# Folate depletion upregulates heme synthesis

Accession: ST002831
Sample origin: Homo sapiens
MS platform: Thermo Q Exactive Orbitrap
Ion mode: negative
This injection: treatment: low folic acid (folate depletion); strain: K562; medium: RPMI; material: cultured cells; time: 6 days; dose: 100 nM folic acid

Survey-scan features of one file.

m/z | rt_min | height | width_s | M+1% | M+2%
138.020 | 5.92 | 8.0e4 | 54 | - | -
229.968 | 5.92 | 7.7e4 | 35 | - | -
326.172 | 5.94 | 1.5e5 | 20 | - | -
199.025 | 5.95 | 3.8e5 | 33 | - | -
228.015 | 6.06 | 2.0e5 | 34 | - | -
373.985 | 6.06 | 1.8e5 | 15 | 12 | -
434.058 | 6.06 | 1.4e5 | 17 | 22 | -
229.046 | 6.10 | 2.8e5 | 14 | 11 | -
430.074 | 6.10 | 2.5e5 | 11 | 15 | -
378.068 | 6.10 | 1.5e5 | 16 | 21 | -
218.067 | 6.10 | 1.1e5 | 17 | - | -
259.046 | 6.12 | 1.2e5 | 21 | - | -
284.997 | 6.13 | 2.4e5 | 21 | 10 | -
277.076 | 6.13 | 1.3e5 | 17 | 19 | -
214.119 | 6.17 | 1.9e5 | 20 | - | -
424.579 | 6.19 | 1.3e5 | 15 | 35 | -
402.115 | 6.19 | 1.3e5 | 12 | - | -
300.072 | 6.21 | 1.5e5 | 29 | 15 | -
148.044 | 6.24 | 8.0e5 | 17 | - | -
260.077 | 6.24 | 1.0e5 | 25 | - | -
153.067 | 6.24 | 8.3e4 | 15 | - | -
225.064 | 6.24 | 7.9e4 | 17 | - | -
193.035 | 6.28 | 3.8e5 | 46 | - | -
345.083 | 6.28 | 2.3e5 | 17 | 13 | -
199.036 | 6.28 | 1.0e5 | 52 | - | -
265.056 | 6.28 | 9.1e4 | 34 | - | -
186.004 | 6.28 | 8.4e4 | 50 | - | -
155.002 | 6.32 | 1.0e5 | 39 | - | -
188.939 | 6.35 | 8.0e4 | 31 | - | -
223.036 | 6.39 | 2.5e5 | 26 | 11 | -
215.067 | 6.42 | 2.3e5 | 15 | - | -
146.966 | 6.42 | 2.2e5 | 15 | - | -
157.062 | 6.46 | 1.3e5 | 15 | - | -
268.094 | 6.46 | 1.2e5 | 24 | 20 | -
141.017 | 6.46 | 1.0e5 | 22 | - | -
283.057 | 6.50 | 6.3e5 | 10 | 10 | -
364.089 | 6.50 | 1.7e5 | 11 | - | -
90.971 | 6.50 | 1.4e5 | 85 | - | -
307.067 | 6.50 | 1.2e5 | 29 | - | -
299.088 | 6.50 | 1.0e5 | 14 | - | -
157.006 | 6.53 | 2.7e5 | 15 | - | -
301.068 | 6.53 | 2.1e5 | 10 | - | -
326.880 | 6.53 | 1.7e5 | 12 | - | -
209.057 | 6.53 | 1.4e5 | 9 | - | -
372.058 | 6.53 | 1.4e5 | 9 | - | -
368.062 | 6.53 | 1.1e5 | 11 | - | -
391.052 | 6.53 | 9.9e4 | 9 | - | -
273.061 | 6.53 | 8.5e4 | 5 | - | -
296.077 | 6.53 | 7.9e4 | 8 | - | -
349.018 | 6.55 | 2.8e5 | 8 | 15 | -
231.062 | 6.55 | 1.9e5 | 9 | - | -
295.066 | 6.55 | 1.5e5 | 10 | - | -
539.162 | 6.55 | 1.2e5 | 6 | - | -
331.078 | 6.57 | 6.8e5 | 9 | 16 | -
154.015 | 6.57 | 4.8e5 | 11 | - | -
597.121 | 6.57 | 4.0e5 | 6 | 26 | -
293.051 | 6.57 | 3.7e5 | 10 | 15 | 29
335.062 | 6.57 | 3.2e5 | 10 | - | -
195.041 | 6.57 | 3.1e5 | 6 | - | -
81.760 | 6.57 | 2.9e5 | 11 | - | -
334.078 | 6.57 | 2.4e5 | 10 | - | -
240.099 | 6.57 | 2.3e5 | 6 | - | -
126.020 | 6.57 | 2.2e5 | 22 | - | -
268.022 | 6.57 | 2.1e5 | 9 | - | -
295.009 | 6.57 | 1.9e5 | 10 | - | -
141.030 | 6.57 | 1.9e5 | 6 | - | -
232.046 | 6.57 | 1.7e5 | 9 | - | -
677.064 | 6.57 | 1.6e5 | 6 | - | -
304.067 | 6.57 | 1.5e5 | 31 | - | -
619.105 | 6.57 | 1.5e5 | 6 | - | -
286.057 | 6.57 | 1.5e5 | 11 | - | -
259.093 | 6.57 | 1.4e5 | 5 | - | -
223.046 | 6.57 | 1.4e5 | 6 | - | -
291.060 | 6.57 | 1.3e5 | 8 | - | -
127.040 | 6.57 | 1.3e5 | 33 | - | -
322.078 | 6.57 | 1.2e5 | 6 | - | -
131.046 | 6.57 | 1.1e5 | 9 | - | -
241.035 | 6.57 | 1.1e5 | 5 | - | -
268.046 | 6.57 | 9.9e4 | 8 | - | -
264.072 | 6.57 | 9.3e4 | 6 | - | -
289.056 | 6.57 | 8.5e4 | 9 | - | -
392.083 | 6.57 | 8.4e4 | 8 | - | -
341.062 | 6.57 | 8.0e4 | 11 | - | -
241.083 | 6.59 | 2.6e5 | 9 | - | -
351.056 | 6.59 | 2.5e5 | 13 | - | -
249.061 | 6.59 | 9.2e4 | 8 | - | -
203.020 | 6.60 | 7.9e5 | 15 | - | -
327.019 | 6.60 | 7.3e5 | 10 | - | -
164.056 | 6.60 | 7.0e5 | 13 | - | -
267.014 | 6.60 | 6.5e5 | 6 | - | -
169.025 | 6.60 | 5.5e5 | 13 | - | -
146.046 | 6.60 | 5.1e5 | 9 | - | -
125.036 | 6.60 | 4.8e5 | 13 | - | -
173.009 | 6.60 | 3.5e5 | 28 | - | -
250.056 | 6.60 | 3.3e5 | 9 | - | -
413.036 | 6.60 | 3.3e5 | 10 | 10 | -
260.041 | 6.60 | 3.2e5 | 11 | - | -
111.020 | 6.60 | 2.3e5 | 13 | - | -
171.030 | 6.60 | 2.3e5 | 9 | - | -
226.035 | 6.60 | 2.0e5 | 11 | - | -
217.035 | 6.60 | 2.0e5 | 9 | - | -
333.046 | 6.60 | 1.9e5 | 10 | - | -
145.050 | 6.60 | 1.8e5 | 11 | - | -
563.089 | 6.60 | 1.7e5 | 13 | - | -
313.068 | 6.60 | 1.6e5 | 9 | - | -
327.194 | 6.60 | 1.6e5 | 6 | - | -
288.072 | 6.60 | 1.4e5 | 5 | - | -
245.041 | 6.60 | 1.3e5 | 9 | - | -
246.062 | 6.60 | 1.2e5 | 16 | - | -
244.046 | 6.60 | 1.2e5 | 8 | - | -
326.998 | 6.60 | 9.9e4 | 9 | - | -
326.052 | 6.60 | 9.9e4 | 9 | - | -
282.038 | 6.60 | 9.9e4 | 6 | - | -
344.062 | 6.60 | 9.4e4 | 10 | - | -
334.041 | 6.60 | 9.4e4 | 9 | - | -
537.050 | 6.60 | 9.2e4 | 6 | - | -
331.067 | 6.60 | 8.9e4 | 12 | - | -
270.075 | 6.60 | 8.8e4 | 12 | - | -
262.056 | 6.60 | 8.1e4 | 8 | - | -
380.047 | 6.60 | 7.9e4 | 5 | - | -
250.011 | 6.60 | 7.7e4 | 6 | - | -
479.091 | 6.60 | 7.7e4 | 8 | - | -
356.062 | 6.62 | 2.6e5 | 20 | - | -
199.025 | 6.64 | 6.1e5 | 13 | - | -
187.010 | 6.64 | 5.6e5 | 9 | - | -
186.955 | 6.64 | 5.1e5 | 11 | - | -
177.012 | 6.64 | 4.5e5 | 11 | - | -
250.020 | 6.64 | 3.9e5 | 5 | - | -
271.046 | 6.64 | 3.6e5 | 11 | 22 | -
272.041 | 6.64 | 2.9e5 | 16 | - | -
119.035 | 6.64 | 2.5e5 | 11 | - | -
96.993 | 6.64 | 2.4e5 | 11 | - | -
332.062 | 6.64 | 2.0e5 | 18 | - | -
189.040 | 6.64 | 1.8e5 | 17 | - | -
230.030 | 6.64 | 1.6e5 | 10 | - | -
342.083 | 6.64 | 1.4e5 | 13 | - | -
270.062 | 6.64 | 9.5e4 | 11 | - | -
327.079 | 6.64 | 9.4e4 | 11 | - | -
399.057 | 6.64 | 9.1e4 | 9 | - | -
303.084 | 6.64 | 8.3e4 | 11 | - | -
406.063 | 6.64 | 7.8e4 | 6 | - | -
261.061 | 6.64 | 7.7e4 | 11 | - | -
270.025 | 6.64 | 7.7e4 | 6 | - | -
233.030 | 6.66 | 7.7e5 | 48 | - | -
388.991 | 6.66 | 1.3e5 | 11 | - | -
128.011 | 6.68 | 4.7e5 | 11 | - | -
98.001 | 6.68 | 4.7e5 | 15 | - | -
342.046 | 6.68 | 4.5e5 | 14 | - | -
146.009 | 6.68 | 4.3e5 | 9 | - | -
136.988 | 6.68 | 4.2e5 | 11 | - | -
343.031 | 6.68 | 4.1e5 | 9 | 7 | -
370.041 | 6.68 | 3.5e5 | 12 | - | -
101.024 | 6.68 | 3.1e5 | 15 | - | -
313.020 | 6.68 | 2.7e5 | 10 | - | -
175.025 | 6.68 | 2.7e5 | 13 | - | -
321.046 | 6.68 | 2.5e5 | 6 | - | -
349.041 | 6.68 | 2.3e5 | 5 | - | -
202.035 | 6.68 | 2.3e5 | 17 | - | -
196.025 | 6.68 | 2.2e5 | 17 | - | -
229.083 | 6.68 | 2.2e5 | 12 | - | -
460.073 | 6.68 | 2.1e5 | 9 | 11 | -
413.013 | 6.68 | 2.0e5 | 10 | - | -
299.041 | 6.68 | 2.0e5 | 10 | - | -
152.983 | 6.68 | 2.0e5 | 13 | - | -
302.052 | 6.68 | 1.6e5 | 16 | - | -
170.009 | 6.68 | 1.6e5 | 22 | - | -
113.024 | 6.68 | 1.4e5 | 26 | - | -
251.077 | 6.68 | 1.3e5 | 9 | - | -
390.068 | 6.68 | 1.3e5 | 11 | - | -
285.042 | 6.68 | 1.2e5 | 4 | - | -
258.062 | 6.68 | 1.2e5 | 6 | - | -
257.041 | 6.68 | 1.1e5 | 10 | - | -
389.072 | 6.68 | 1.1e5 | 11 | - | -
317.062 | 6.68 | 1.1e5 | 19 | - | -
300.036 | 6.68 | 1.0e5 | 11 | - | -
256.236 | 6.68 | 9.4e4 | 11 | - | -
306.046 | 6.68 | 8.9e4 | 4 | - | -
339.083 | 6.68 | 8.3e4 | 6 | - | -
258.025 | 6.70 | 1.8e5 | 10 | - | -
271.007 | 6.70 | 1.0e5 | 16 | - | -
265.002 | 6.71 | 6.9e5 | 9 | - | -
187.092 | 6.71 | 6.5e5 | 13 | - | -
309.036 | 6.71 | 6.4e5 | 9 | 17 | -
187.037 | 6.71 | 6.3e5 | 13 | - | -
253.046 | 6.71 | 6.3e5 | 11 | 20 | -
151.999 | 6.71 | 4.7e5 | 15 | - | -
112.012 | 6.71 | 4.1e5 | 11 | - | -
187.054 | 6.71 | 4.1e5 | 11 | - | -
345.046 | 6.71 | 3.5e5 | 10 | 4 | -
180.975 | 6.71 | 3.2e5 | 15 | - | -
154.990 | 6.71 | 3.0e5 | 9 | - | -
145.014 | 6.71 | 3.0e5 | 17 | - | -
340.067 | 6.71 | 2.8e5 | 10 | - | -
256.046 | 6.71 | 2.8e5 | 16 | - | -
317.051 | 6.71 | 2.6e5 | 13 | - | -
88.004 | 6.71 | 2.4e5 | 19 | - | -
102.020 | 6.71 | 1.9e5 | 17 | - | -
85.029 | 6.71 | 1.8e5 | 72 | - | -
179.056 | 6.71 | 1.6e5 | 50 | - | -
309.009 | 6.71 | 1.2e5 | 9 | - | -
